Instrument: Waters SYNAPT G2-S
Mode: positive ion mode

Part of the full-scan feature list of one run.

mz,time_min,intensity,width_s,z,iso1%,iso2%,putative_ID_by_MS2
288.159,7.24,4.7e4,12,1,19,-,C17H22NO3+
310.142,7.24,3.5e4,12,-,-,-,
342.263,7.24,1.6e4,15,1,16,-,
380.277,7.24,1.1e4,20,-,-,-,
275.162,7.24,4.2e3,25,1,18,-,
300.159,7.24,2.4e3,28,-,-,-,
201.164,7.24,2.1e3,23,-,-,-,
359.219,7.30,1.1e5,16,1,19,-,
301.216,7.30,6.4e3,16,-,-,-,
375.193,7.30,6.2e3,25,-,-,-,
289.141,7.30,3.3e3,20,-,-,-,
240.232,7.36,1.7e4,20,-,-,-,
289.216,7.36,5.9e3,15,-,-,-,
333.204,7.36,4.3e3,15,-,-,-,
345.240,7.36,3.9e3,16,-,-,-,
271.188,7.36,3.5e3,15,-,-,-,
359.183,7.36,2.8e3,36,-,-,-,
237.149,7.50,4.8e3,28,-,-,-,
391.245,7.50,3.1e3,16,-,-,-,
405.224,7.50,2.7e3,16,-,-,-,
309.204,7.50,2.5e3,16,-,-,-,
414.299,7.50,1.7e3,13,-,-,-,
449.250,7.57,5.3e3,16,1,27,-,
493.276,7.57,3.6e3,16,-,-,-,
303.194,7.57,2.1e3,25,-,-,-,
399.244,7.63,6.1e4,20,-,-,-,
209.118,7.63,9.3e3,16,-,-,-,C12H17O3+
357.203,7.63,3.1e3,20,-,-,-,
257.226,7.71,1.1e4,15,-,-,-,C19H29+
350.253,7.71,3.3e3,20,1,22,-,
293.208,7.71,1.8e3,15,-,-,-,
447.234,7.71,1.7e3,20,-,-,-,
329.229,7.77,2.2e3,20,-,-,-,
255.211,7.90,2.6e4,13,-,-,-,
337.234,7.90,1.3e4,20,-,-,-,
268.264,7.90,1.1e4,25,-,-,-,
258.280,7.90,5.3e3,20,-,-,-,
140.069,7.90,2.4e3,20,-,-,-,
100.957,7.90,1.8e3,132,-,-,-,
115.964,7.90,1.7e3,132,-,-,-,
273.221,7.96,1.5e4,20,-,-,-,
139.988,7.96,3.5e3,137,-,-,-,
239.161,7.96,3.5e3,16,-,-,-,
199.148,7.96,2.6e3,16,-,-,-,
307.188,8.04,2.3e3,21,-,-,-,
359.240,8.10,1.0e4,20,-,-,-,
249.183,8.18,1.7e3,20,-,-,-,
332.330,8.23,3.1e4,16,-,-,-,
241.177,8.23,2.8e3,15,-,-,-,
315.194,8.29,3.4e3,15,-,-,-,
360.362,8.51,4.1e3,12,-,-,-,
365.136,8.56,8.8e4,16,1,19,-,
269.209,8.64,1.3e4,15,1,17,-,
313.235,8.64,1.1e4,25,-,-,-,
335.220,8.64,3.9e3,15,-,-,-,
335.125,8.70,1.7e4,16,1,22,-,
351.099,8.70,8.1e3,25,1,17,-,
405.261,8.70,2.3e3,20,-,-,-,
301.141,8.76,6.3e4,12,-,-,-,
317.116,8.76,2.8e3,15,-,-,-,
279.193,8.76,2.5e3,15,-,-,-,
149.024,8.76,1.8e3,15,-,-,-,
441.263,8.89,3.6e3,16,-,-,-,
683.432,8.97,2.3e4,16,-,-,-,
283.225,8.97,7.0e3,16,-,-,-,
228.232,8.97,4.2e3,16,-,-,-,
327.251,8.97,2.1e3,21,-,-,-,
551.354,9.03,1.3e4,17,-,-,-,
375.250,9.03,1.1e4,20,-,-,-,
331.224,9.03,1.1e4,17,1,21,-,
313.214,9.03,6.9e3,17,-,-,-,
595.381,9.03,6.2e3,13,-,-,-,
464.306,9.03,4.3e3,17,-,-,-,
291.229,9.03,1.7e3,23,-,-,-,
309.204,9.11,8.4e3,20,-,-,-,
363.250,9.11,3.0e3,15,-,-,-,
311.219,9.11,2.3e3,28,-,-,-,
368.425,9.11,2.3e3,20,-,-,-,
315.229,9.17,1.8e3,16,-,-,-,
228.232,9.23,2.1e3,20,-,-,-,
305.245,9.23,1.7e3,20,-,-,-,
297.240,9.31,9.3e4,16,1,14,-,
341.266,9.31,7.9e4,16,1,18,-,
385.292,9.31,5.0e4,16,1,21,-,
429.318,9.31,3.2e4,13,-,-,-,
374.302,9.31,2.4e3,20,-,-,-,
413.265,9.37,2.9e3,32,1,24,-,
144.102,9.37,2.2e3,72,1,16,-,
170.096,9.44,6.8e3,255,-,-,-,
184.889,9.44,4.1e3,84,-,-,-,
399.308,9.44,1.9e3,32,1,28,-,
311.256,9.50,4.1e4,16,1,17,-,
355.282,9.50,1.5e4,16,1,20,-,
427.245,9.50,1.9e3,16,1,28,-,
337.234,9.58,1.2e4,12,-,-,-,
487.360,9.58,3.4e3,15,-,-,-,
531.387,9.58,2.9e3,15,-,-,-,
273.167,9.58,2.6e3,250,-,-,-,
443.333,9.58,2.0e3,32,1,20,-,
261.110,9.58,1.8e3,99,-,-,-,
270.279,9.64,2.9e3,12,-,-,-,
171.149,9.64,1.7e3,108,-,-,-,
215.125,9.77,3.6e3,250,-,-,-,
325.271,9.83,8.5e3,16,1,20,-,
229.141,9.83,5.0e3,262,-,-,-,
369.297,9.91,1.5e4,16,1,29,-,
413.322,9.91,1.1e4,16,1,24,-,
457.348,9.91,7.0e3,16,-,-,-,
501.374,9.91,2.3e3,24,-,-,-,
550.627,10.05,5.5e3,12,1,39,-,
311.126,10.05,3.2e3,20,1,16,-,
301.075,10.05,1.8e3,219,1,24,-,
427.338,10.24,2.5e3,16,-,-,-,
471.364,10.24,2.5e3,31,-,-,-,
362.926,10.24,2.0e3,139,-,-,-,
383.312,10.24,2.0e3,20,-,-,-,
413.265,10.62,1.5e4,15,1,25,3,
429.240,10.62,2.6e3,23,-,-,-,
393.297,10.70,2.0e3,16,1,31,-,
553.378,10.76,1.7e3,21,-,-,-,
173.079,10.97,1.1e4,253,-,-,-,
217.105,11.03,6.7e3,253,-,-,-,
335.125,11.03,1.9e3,20,1,12,-,
441.296,11.08,4.8e3,20,1,25,-,
610.182,12.47,7.6e3,15,1,47,47,
521.379,12.60,1.8e3,13,-,-,-,
124.087,12.73,1.0e4,250,1,8,-,
125.082,12.87,2.6e3,250,-,-,-,
171.149,12.87,1.7e3,72,-,-,-,
684.200,13.06,2.8e3,21,-,-,-,
685.202,13.06,2.0e3,16,1,64,24,
685.434,13.14,7.4e3,16,1,41,-,
663.452,13.14,1.7e3,16,-,-,-,
103.956,13.20,3.3e3,28,-,-,-,
144.982,13.20,2.2e3,28,-,-,-,
107.967,13.20,1.8e3,28,-,-,-,
230.141,13.28,5.5e3,20,-,-,-,
216.923,13.28,4.3e3,20,-,-,-,
122.097,13.28,2.9e3,225,-,-,-,
213.110,13.28,1.8e3,59,-,-,-,
243.942,13.28,1.8e3,16,-,-,-,
118.087,13.33,1.8e4,12,-,-,-,
158.964,13.33,1.4e4,20,-,-,-,
140.068,13.33,1.1e4,33,-,-,-,
194.118,13.33,3.5e3,12,-,-,-,
165.114,13.33,2.0e3,28,-,-,-,
108.961,13.47,1.7e3,16,-,-,-,
113.964,13.67,1.4e4,36,-,-,-,
141.959,13.74,3.1e3,44,-,-,-,
126.972,13.74,3.0e3,44,-,-,-,
191.940,13.74,2.0e3,44,-,-,-,
208.944,13.74,1.9e3,39,-,-,-,
142.966,13.74,1.9e3,39,-,-,-,
137.988,13.80,1.1e4,31,1,8,-,
190.933,13.80,4.7e3,42,-,-,-,
112.956,13.80,2.1e3,42,-,-,-,
130.967,13.80,1.8e3,42,-,-,-,
236.939,13.86,2.0e3,63,-,-,-,
159.957,13.94,2.6e3,66,-,-,-,
